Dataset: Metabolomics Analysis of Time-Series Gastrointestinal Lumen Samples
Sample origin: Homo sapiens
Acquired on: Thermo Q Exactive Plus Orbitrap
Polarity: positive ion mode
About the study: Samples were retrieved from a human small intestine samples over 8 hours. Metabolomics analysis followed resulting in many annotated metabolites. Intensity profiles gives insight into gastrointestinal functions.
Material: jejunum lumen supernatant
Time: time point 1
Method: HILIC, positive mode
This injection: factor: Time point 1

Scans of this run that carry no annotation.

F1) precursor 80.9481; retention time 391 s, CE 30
s (> 33 %): m/z 80.9480
m (8–33 %): m/z 54.0340, 79.0543

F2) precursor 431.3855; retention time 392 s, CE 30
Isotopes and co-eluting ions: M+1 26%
s (> 33 %): m/z 81.0699, 83.9112, 180.0234, 211.1684, 325.1632

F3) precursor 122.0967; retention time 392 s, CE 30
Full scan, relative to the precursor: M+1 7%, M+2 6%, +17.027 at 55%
s (> 33 %): m/z 122.0967
w (≤ 8 %): m/z 79.0545

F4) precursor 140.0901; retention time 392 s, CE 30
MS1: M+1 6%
s (> 33 %): m/z 140.0901
w (≤ 8 %): m/z 97.0841, 113.0789, 116.9720

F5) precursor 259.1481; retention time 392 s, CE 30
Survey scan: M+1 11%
s (> 33 %): m/z 58.8419, 61.3523, 66.1233, 76.5548, 136.1920, 202.6189, 230.9868

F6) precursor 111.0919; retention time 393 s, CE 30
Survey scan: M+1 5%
s (> 33 %): m/z 111.0919
m (8–33 %): m/z 70.0654

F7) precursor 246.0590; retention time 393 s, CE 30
s (> 33 %): m/z 246.0589
w (≤ 8 %): m/z 52.1487, 68.3385, 73.8824, 87.7607, 132.7090, 169.4643

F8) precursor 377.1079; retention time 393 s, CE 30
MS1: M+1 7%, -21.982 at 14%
s (> 33 %): m/z 209.0539, 377.1077
w (≤ 8 %): m/z 149.0213, 191.0430, 209.0772

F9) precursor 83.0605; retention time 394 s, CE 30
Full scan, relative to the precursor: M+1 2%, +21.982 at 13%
s (> 33 %): m/z 83.0605
w (≤ 8 %): m/z 56.0499

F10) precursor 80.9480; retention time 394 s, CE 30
s (> 33 %): m/z 80.9482
m (8–33 %): m/z 54.0340, 65.9938, 66.0662

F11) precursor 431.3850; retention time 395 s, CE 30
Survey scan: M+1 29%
s (> 33 %): m/z 80.0501, 106.0786, 182.8814, 193.1580

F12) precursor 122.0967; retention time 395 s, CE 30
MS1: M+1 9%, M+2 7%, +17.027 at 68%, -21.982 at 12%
s (> 33 %): m/z 122.0967
w (≤ 8 %): m/z 79.0543

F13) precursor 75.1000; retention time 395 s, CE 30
s (> 33 %): m/z 75.0999
w (≤ 8 %): m/z 65.5001

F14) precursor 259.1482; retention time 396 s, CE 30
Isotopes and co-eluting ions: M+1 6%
s (> 33 %): m/z 51.8708, 58.0437, 76.7057, 86.8513, 95.1333, 98.2916, 99.4762, 102.7275, 153.3294, 201.2603

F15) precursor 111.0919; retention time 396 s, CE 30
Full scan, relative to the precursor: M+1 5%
s (> 33 %): m/z 111.0919
m (8–33 %): m/z 70.0653

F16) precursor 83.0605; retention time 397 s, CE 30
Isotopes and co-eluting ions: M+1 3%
s (> 33 %): m/z 83.0605
w (≤ 8 %): m/z 56.0499

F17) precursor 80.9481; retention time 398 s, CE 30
s (> 33 %): m/z 80.9481
m (8–33 %): m/z 75.0701

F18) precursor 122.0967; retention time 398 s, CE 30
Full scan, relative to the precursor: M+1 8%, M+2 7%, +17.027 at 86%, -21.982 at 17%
s (> 33 %): m/z 122.0968
w (≤ 8 %): m/z 79.0543

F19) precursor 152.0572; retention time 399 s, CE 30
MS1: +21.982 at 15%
s (> 33 %): m/z 152.0571

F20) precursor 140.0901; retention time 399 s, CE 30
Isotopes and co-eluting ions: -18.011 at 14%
s (> 33 %): m/z 140.0902
w (≤ 8 %): m/z 58.0752, 97.0843, 112.0952, 116.9721

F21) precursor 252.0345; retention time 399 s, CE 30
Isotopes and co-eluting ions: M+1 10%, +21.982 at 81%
s (> 33 %): m/z 252.0348
m (8–33 %): m/z 83.0220, 207.0130

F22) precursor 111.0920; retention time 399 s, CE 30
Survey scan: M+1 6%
s (> 33 %): m/z 111.0920
m (8–33 %): m/z 70.0654

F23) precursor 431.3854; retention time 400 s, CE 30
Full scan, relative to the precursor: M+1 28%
s (> 33 %): m/z 81.0698, 113.8420, 114.8823, 229.7789, 355.8659, 369.7882

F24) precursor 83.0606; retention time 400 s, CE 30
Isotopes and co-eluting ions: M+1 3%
s (> 33 %): m/z 83.0605
w (≤ 8 %): m/z 56.0499

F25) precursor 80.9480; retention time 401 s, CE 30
s (> 33 %): m/z 80.9479
m (8–33 %): m/z 53.0387

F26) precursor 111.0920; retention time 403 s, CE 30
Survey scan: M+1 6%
s (> 33 %): m/z 111.0920
m (8–33 %): m/z 70.0653

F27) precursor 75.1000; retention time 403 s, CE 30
s (> 33 %): m/z 75.0999
w (≤ 8 %): m/z 64.0953, 68.0613

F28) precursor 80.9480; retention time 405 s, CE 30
s (> 33 %): m/z 80.9478
m (8–33 %): m/z 61.9543, 77.9572, 79.0542

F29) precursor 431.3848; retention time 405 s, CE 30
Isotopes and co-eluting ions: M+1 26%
s (> 33 %): m/z 72.0810
m (8–33 %): m/z 50.0314, 76.1023, 136.8377

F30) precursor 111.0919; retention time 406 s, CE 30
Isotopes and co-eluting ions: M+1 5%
s (> 33 %): m/z 111.0919
m (8–33 %): m/z 70.0653

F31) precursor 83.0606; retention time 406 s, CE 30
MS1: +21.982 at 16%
s (> 33 %): m/z 83.0605
w (≤ 8 %): m/z 56.0499

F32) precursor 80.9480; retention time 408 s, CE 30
s (> 33 %): m/z 80.9480
m (8–33 %): m/z 65.0442

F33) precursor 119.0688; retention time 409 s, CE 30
s (> 33 %): m/z 96.0527, 119.0693
m (8–33 %): m/z 59.0733, 60.0768, 91.0547
w (≤ 8 %): m/z 63.9901, 77.9744, 90.8650

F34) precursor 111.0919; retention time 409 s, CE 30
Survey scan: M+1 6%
s (> 33 %): m/z 111.0919
m (8–33 %): m/z 70.0653

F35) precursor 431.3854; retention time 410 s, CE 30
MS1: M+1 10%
s (> 33 %): m/z 56.0879, 76.1038, 95.0856, 95.1224

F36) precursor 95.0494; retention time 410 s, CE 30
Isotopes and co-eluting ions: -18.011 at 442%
s (> 33 %): m/z 95.0495
m (8–33 %): m/z 67.0543

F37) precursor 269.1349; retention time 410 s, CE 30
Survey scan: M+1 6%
s (> 33 %): m/z 53.0625, 74.0966, 80.9480, 123.0201, 252.7542

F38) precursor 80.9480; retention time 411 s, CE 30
s (> 33 %): m/z 80.9479
m (8–33 %): m/z 66.6636

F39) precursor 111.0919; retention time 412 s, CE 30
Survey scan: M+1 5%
s (> 33 %): m/z 111.0919
m (8–33 %): m/z 70.0653

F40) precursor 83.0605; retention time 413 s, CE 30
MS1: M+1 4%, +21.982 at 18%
s (> 33 %): m/z 83.0606
w (≤ 8 %): m/z 56.0501
